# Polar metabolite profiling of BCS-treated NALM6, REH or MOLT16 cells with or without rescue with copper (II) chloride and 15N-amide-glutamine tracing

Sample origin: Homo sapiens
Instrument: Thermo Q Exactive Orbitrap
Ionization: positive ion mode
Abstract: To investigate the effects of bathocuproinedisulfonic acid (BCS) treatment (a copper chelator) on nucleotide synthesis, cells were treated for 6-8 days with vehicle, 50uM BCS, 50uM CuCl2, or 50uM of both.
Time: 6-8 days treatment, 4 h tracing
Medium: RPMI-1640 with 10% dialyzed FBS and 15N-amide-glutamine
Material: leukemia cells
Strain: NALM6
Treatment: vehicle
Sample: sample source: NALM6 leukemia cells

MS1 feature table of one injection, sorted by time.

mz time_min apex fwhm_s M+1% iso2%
219.174 19.51 8.7e4 31 - -
199.170 19.51 6.6e4 33 - -
124.087 19.54 6.7e5 7 - -
195.123 19.54 1.6e5 42 - -
138.091 19.54 1.1e5 33 - -
98.071 19.54 7.3e4 28 - -
162.076 19.54 7.1e4 28 - -
307.266 19.54 6.6e4 31 - -
279.158 19.56 2.9e5 49 - -
830.777 19.56 1.3e5 7 - -
788.783 19.56 8.6e4 6 - -
182.009 19.56 7.0e4 13 - -
142.123 19.56 6.7e4 31 - -
163.075 19.56 6.2e4 25 - -
218.949 19.56 6.2e4 15 - -
149.060 19.56 6.2e4 28 - -
103.955 19.56 6.0e4 34 - -
228.195 19.59 1.9e5 44 - -
673.800 19.59 1.4e5 6 - -
777.792 19.59 1.1e5 6 - -
693.811 19.59 1.1e5 6 - -
136.112 19.59 1.1e5 33 - -
872.766 19.59 9.6e4 6 - -
704.802 19.59 8.5e4 7 - -
819.786 19.59 8.4e4 7 - -
735.804 19.59 7.8e4 7 - -
726.788 19.59 6.5e4 9 - -
662.814 19.59 6.3e4 6 - -
161.096 19.59 6.1e4 31 - -
692.780 19.61 2.1e5 7 - -
670.802 19.61 2.0e5 10 - -
630.781 19.61 1.9e5 9 - -
608.776 19.61 1.9e5 10 - -
648.819 19.61 1.5e5 9 - -
652.764 19.61 1.4e5 10 - -
922.748 19.61 1.4e5 7 - -
816.782 19.61 1.1e5 9 - -
736.746 19.61 1.1e5 10 - -
136.084 19.61 1.0e5 33 - -
161.050 19.61 9.9e4 34 - -
